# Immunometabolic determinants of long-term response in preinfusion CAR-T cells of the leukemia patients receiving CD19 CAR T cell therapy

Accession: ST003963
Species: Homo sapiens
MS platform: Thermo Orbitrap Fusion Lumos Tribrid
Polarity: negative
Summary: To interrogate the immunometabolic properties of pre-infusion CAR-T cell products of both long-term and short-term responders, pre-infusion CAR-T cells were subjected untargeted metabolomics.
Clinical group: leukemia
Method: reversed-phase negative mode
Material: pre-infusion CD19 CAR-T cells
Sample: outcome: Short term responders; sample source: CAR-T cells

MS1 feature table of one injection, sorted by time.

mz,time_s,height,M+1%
173.0038,533,6.1e4,-
428.9813,533,5.7e4,-
474.9832,533,5.6e4,-
462.9844,533,5.6e4,-
487.0403,533,5.1e4,-
605.0253,533,7.7e4,-
633.0377,534,1.1e5,-
389.0233,534,7.0e4,-
743.5439,534,6.3e4,-
330.9829,534,5.7e4,-
265.0101,534,5.5e4,-
850.5617,534,7.0e4,-
635.0146,534,5.6e4,-
372.1437,535,1.7e5,-
683.0339,535,8.1e4,-
417.0364,535,5.8e4,-
520.9861,535,5.7e4,-
453.0357,535,5.5e4,-
475.0394,536,5.8e4,-
579.0652,536,5.4e4,-
202.0479,537,3.0e5,-
808.3129,537,2.2e5,-
532.9860,537,6.6e4,-
256.8469,537,6.5e4,-
353.0241,537,5.7e4,-
509.0431,537,5.2e4,-
423.0264,537,5.1e4,-
202.4726,537,3.1e5,-
229.1809,537,8.3e4,-
201.0734,539,6.3e4,-
265.0105,539,5.4e4,-
313.2394,539,8.2e4,-
711.0296,539,6.4e4,-
748.5717,539,6.2e4,-
518.9898,539,6.0e4,-
337.0302,539,5.9e4,-
725.0451,539,5.3e4,-
392.9809,539,5.1e4,-
289.0110,540,6.6e4,-
341.2704,543,6.0e4,-
202.0487,543,3.5e5,-
381.0172,545,9.2e4,-
635.0155,545,6.7e4,-
609.0385,545,6.3e4,-
850.5619,545,6.3e4,-
538.9961,545,5.9e4,-
138.0199,545,5.4e4,-
441.0363,545,5.2e4,-
202.1026,545,3.5e5,-
202.0517,545,3.0e5,-
233.0048,545,7.3e4,-
675.0484,545,7.3e4,-
145.0509,545,6.9e4,-
623.0165,545,6.4e4,-
171.0080,545,6.2e4,-
450.9839,545,5.8e4,-
443.0337,545,5.7e4,-
461.0440,545,5.5e4,-
258.9817,545,5.5e4,-
452.9809,545,5.4e4,-
486.9838,545,5.1e4,-
808.2861,546,1.2e5,-
192.9903,546,7.9e4,-
757.0484,546,5.6e4,-
581.0448,546,5.1e4,-
621.0388,547,6.7e4,-
475.0400,547,5.6e4,-
201.9081,548,7.8e4,-
725.0435,548,6.7e4,-
697.0486,548,5.8e4,-
663.0290,548,5.6e4,-
477.0374,548,5.3e4,-
617.0255,549,6.6e4,-
743.0354,549,5.6e4,-
202.0455,550,2.6e5,-
533.0245,552,5.4e4,-
599.0359,552,6.2e4,-
505.0314,552,5.5e4,-
161.0459,552,5.5e4,-
233.0048,552,5.3e4,-
599.0147,553,6.6e4,-
591.0289,553,5.6e4,-
855.5969,553,1.7e5,49
746.5148,553,1.3e5,-
850.5621,553,8.5e4,-
743.5445,553,8.4e4,-
429.0370,553,7.6e4,-
631.0214,553,7.0e4,-
827.5665,553,6.7e4,-
441.0370,553,6.5e4,-
242.9876,553,6.4e4,-
460.9870,553,5.9e4,-
409.0300,553,5.8e4,-
254.9876,553,5.5e4,-
625.0512,553,5.3e4,-
465.0368,553,5.2e4,-
202.0335,555,1.2e5,-
299.2596,555,1.1e5,-
591.0090,555,5.9e4,-
808.2863,555,1.2e5,-
202.1193,555,1.2e5,-
178.2909,555,1.2e5,-
201.9088,555,8.2e4,-
764.5255,556,1.2e5,-
342.9831,556,9.1e4,-
747.5190,556,6.4e4,-
637.0112,556,6.1e4,-
258.9817,556,5.6e4,-
571.0220,556,5.4e4,-
812.5843,556,5.4e4,-
748.5715,556,5.3e4,-
202.0457,557,1.8e5,-
351.1857,557,5.5e4,-
201.6823,558,3.4e5,-
202.0429,558,1.9e5,-
757.0489,558,5.3e4,-
202.0378,558,1.4e5,-
194.9069,559,8.8e4,-
625.0125,560,5.4e4,-
202.0323,561,1.5e5,-
264.1609,561,2.6e5,-
249.1498,561,8.9e4,-
679.0223,561,6.8e4,-
581.0058,561,5.2e4,-
201.6856,563,3.1e5,-
202.0993,564,3.4e5,-
202.4756,564,2.9e5,-
178.2922,564,6.0e4,-
829.5806,564,5.7e4,-
808.3132,564,1.4e5,-
743.0354,567,6.4e4,-
224.9977,568,5.4e4,-
581.0060,568,5.3e4,-
591.0289,568,5.3e4,-
299.0134,568,7.2e4,-
309.1460,568,5.2e4,-
539.0351,570,6.1e4,-
560.9994,570,5.3e4,-
528.9929,570,5.2e4,-
277.0106,570,5.1e4,-
202.1024,570,2.6e5,-
202.1229,570,7.6e4,-
202.0312,572,1.7e5,-
747.0455,572,7.4e4,-
201.0731,572,6.5e4,-
178.2912,572,5.5e4,-
234.9840,572,5.4e4,-
174.8879,572,5.2e4,-
679.0228,572,5.2e4,-
202.0488,572,3.4e5,-
202.1120,572,1.7e5,-
292.9857,573,6.3e4,-
609.0183,573,5.6e4,-
693.0372,574,7.4e4,-
242.9877,574,6.6e4,-
547.0026,574,5.7e4,-
294.9829,574,5.4e4,-
573.0194,574,5.3e4,-
224.9967,574,5.3e4,-
560.9992,577,7.1e4,-
198.9841,577,5.8e4,-
353.0242,578,6.4e4,-
184.9167,578,5.6e4,-
202.0517,578,4.0e5,-
118.9271,578,1.7e5,-
202.8098,578,1.7e5,-
267.0070,578,8.4e4,-
330.9826,578,6.9e4,-
675.0476,578,6.7e4,-
538.9961,578,5.7e4,-
571.0025,578,5.4e4,-
263.0128,578,5.1e4,-
231.9319,579,3.9e5,-
194.9070,579,3.3e5,-
202.4714,579,2.8e5,-
216.8540,579,2.7e5,-
202.1088,579,2.4e5,-
201.3517,579,2.0e5,-
202.1149,579,1.9e5,-
808.2861,579,1.6e5,-
187.9422,579,1.4e5,-
366.9839,579,1.1e5,-
365.0235,579,8.9e4,-
325.1848,579,8.7e4,-
344.9810,579,8.4e4,-
328.9861,579,7.8e4,-
607.0225,579,7.8e4,-
711.0274,579,7.2e4,-
559.0023,579,7.2e4,-
746.5151,579,6.5e4,-
581.0058,579,6.4e4,-
261.0161,579,6.4e4,-
499.0407,579,6.3e4,-
571.0222,579,6.3e4,-
593.0062,579,6.1e4,-
270.9816,579,5.7e4,-
562.9952,579,5.6e4,-
545.0441,579,5.6e4,-
285.0171,579,5.6e4,-
540.9931,579,5.6e4,-
613.0116,579,5.4e4,-
591.0094,579,5.4e4,-
525.0376,579,5.3e4,-
599.0362,579,5.3e4,-
679.0227,580,5.6e4,-
539.0349,580,5.4e4,-
597.0563,581,5.2e4,-
363.0262,581,5.2e4,-
201.6828,582,4.0e5,-
351.1208,582,1.0e5,-
615.0464,582,9.0e4,-
617.0256,582,6.6e4,-
572.9991,582,6.3e4,-
421.0296,582,5.6e4,-
320.9794,582,5.3e4,-
201.6856,583,2.8e5,-
202.1119,585,9.4e4,-
310.9777,586,6.5e4,-
202.9918,587,6.3e4,-
805.5795,587,5.9e4,-
202.4739,587,3.5e5,-
202.1024,587,2.7e5,-
201.6825,587,2.4e5,-
201.3518,587,1.5e5,-
201.9987,587,1.3e5,-
178.2918,587,1.1e5,-
229.9981,587,5.9e4,-
202.1296,588,7.6e4,-
828.5757,590,5.7e4,-
675.0459,590,5.6e4,-
808.2852,591,7.5e4,-
202.0319,592,8.9e4,-
253.0105,592,7.0e4,-
201.6862,594,3.5e5,-
202.0484,595,1.2e5,-
571.0220,597,7.4e4,-
665.0428,597,7.3e4,-
477.0373,597,7.2e4,-
711.0281,597,7.1e4,-
589.0319,597,7.0e4,-
559.0022,597,6.8e4,-
344.9809,597,6.7e4,-
572.9990,597,6.7e4,-
697.0477,597,6.4e4,-
593.0062,597,6.0e4,-
605.0054,597,5.2e4,-
201.3521,598,1.9e5,-
202.8094,598,1.7e5,-
166.9939,598,1.2e5,-
201.6816,599,1.9e5,-
803.5647,599,1.2e5,-
224.9990,599,5.2e4,-
202.1025,601,1.8e5,-
202.0378,601,1.0e5,-
202.0524,603,2.3e5,-
202.0313,603,7.6e4,-
715.0395,604,5.5e4,-
802.5619,605,2.2e5,-
722.5145,605,8.1e4,-
581.0247,605,7.5e4,-
693.0370,605,5.8e4,-
204.9883,605,5.7e4,-
607.0225,606,7.7e4,-
591.0284,606,7.6e4,-
293.1797,606,7.4e4,-
433.0294,606,6.6e4,-
603.0096,606,6.4e4,-
221.0039,606,5.9e4,-
219.0055,606,5.6e4,-
577.0324,606,5.4e4,-
573.0378,606,5.4e4,-
394.9771,606,5.2e4,-
742.5411,606,5.2e4,-
201.3516,606,4.0e5,-
202.8099,606,3.7e5,-
202.4722,606,3.5e5,-
202.0484,606,3.1e5,-
202.1057,606,3.1e5,-
808.3129,606,2.8e5,-
443.0338,606,6.1e4,-
368.9799,606,5.8e4,-
297.0171,606,5.7e4,-
639.0301,606,5.5e4,-
589.0323,607,5.7e4,-
244.9848,607,5.5e4,-
200.8604,609,6.5e4,-
549.0381,609,5.7e4,-
202.4754,610,3.2e5,-
711.0269,610,6.2e4,-
116.9212,613,3.5e5,-
114.9343,613,2.5e5,-
133.9239,613,2.0e5,-
429.1956,613,1.5e5,-
113.9264,613,1.4e5,-
102.9322,613,1.2e5,-
128.9288,613,1.2e5,-
117.9192,613,1.1e5,-
130.9292,613,9.6e4,-
173.0457,613,5.2e4,-
101.9339,614,3.6e5,-
118.9244,614,1.4e5,-
146.9221,614,8.2e4,-
137.8921,614,6.0e4,-
116.9313,614,5.2e4,-
145.9239,615,3.9e5,8
201.6869,615,2.5e5,-
142.9293,615,1.4e5,-
224.9991,615,6.0e4,-
184.9167,615,5.5e4,-
135.8950,615,1.8e5,-
132.9005,615,8.9e4,-
202.4732,616,2.9e5,-
202.1056,616,1.8e5,-
223.0201,616,8.3e4,-
224.9966,616,6.0e4,-
202.0406,617,1.3e5,-
245.0042,617,8.2e4,-
254.9875,617,7.0e4,-
219.0055,617,5.7e4,-
555.0292,617,5.7e4,-
711.0281,617,5.2e4,-
802.5624,617,2.6e5,-
854.5929,617,1.7e5,57
611.0347,617,1.1e5,-
693.0377,617,8.7e4,-
327.0080,617,8.4e4,-
639.0303,617,8.4e4,-
597.0563,617,8.1e4,-
416.9812,617,6.9e4,-
683.0329,617,6.8e4,-
202.9918,617,6.7e4,-
389.0235,617,6.2e4,-
581.0060,617,6.2e4,-
429.0371,617,5.9e4,-
261.0161,617,5.8e4,-
743.0328,617,5.7e4,-
331.0210,617,5.5e4,-
559.0024,617,5.5e4,-
465.0366,617,5.4e4,-
285.0172,617,5.4e4,-
169.0087,617,5.3e4,-
258.9818,617,5.2e4,-
808.2864,619,1.1e5,-
178.2924,619,6.3e4,-
665.0424,619,5.8e4,-
202.0992,627,4.1e5,-
202.1197,627,9.8e4,-
369.0364,627,6.7e4,-
722.5149,627,5.8e4,-
641.0256,627,5.3e4,-
221.0040,627,6.0e4,-
202.0519,628,3.9e5,-
201.6834,628,3.9e5,-
202.1025,628,2.7e5,-
178.2929,628,6.2e4,-
808.2864,631,9.7e4,-
202.0452,633,1.9e5,-
202.1161,633,9.2e4,-
182.9851,634,7.2e4,-
593.0070,634,7.1e4,-
591.0290,634,6.3e4,-
573.0198,634,6.0e4,-
637.0120,635,6.4e4,-
803.5658,635,5.8e4,-
571.0227,635,5.7e4,-
454.9777,635,5.6e4,-
316.9861,636,1.1e5,-
523.0221,636,7.7e4,-
675.0470,636,7.4e4,-
202.0485,637,2.5e5,-
441.2042,637,6.4e4,-
715.0402,637,6.0e4,-
191.1078,637,5.7e4,-
697.0480,637,5.2e4,-
555.0084,638,2.0e5,-
579.0088,638,5.4e4,-
306.9833,638,5.4e4,-
285.0173,639,5.2e4,-
201.6856,640,3.8e5,-
202.4748,640,2.6e5,-
368.9798,640,7.2e4,-
234.9839,640,6.1e4,-
202.4716,640,3.5e5,-
202.8095,640,3.2e5,-
201.3520,640,3.1e5,-
808.3133,640,2.8e5,-
202.1054,640,2.7e5,-
202.1090,640,2.4e5,-
201.0717,640,1.2e5,-
498.9839,640,6.5e4,-
599.0363,640,5.5e4,-
116.9212,641,2.8e5,-
202.1120,642,1.4e5,-
808.2863,642,9.2e4,-
533.0064,643,2.2e5,-
597.0192,643,2.1e5,-
601.0308,643,1.8e5,-
458.9901,643,1.6e5,-
587.0150,643,1.6e5,-
619.0212,643,1.5e5,-
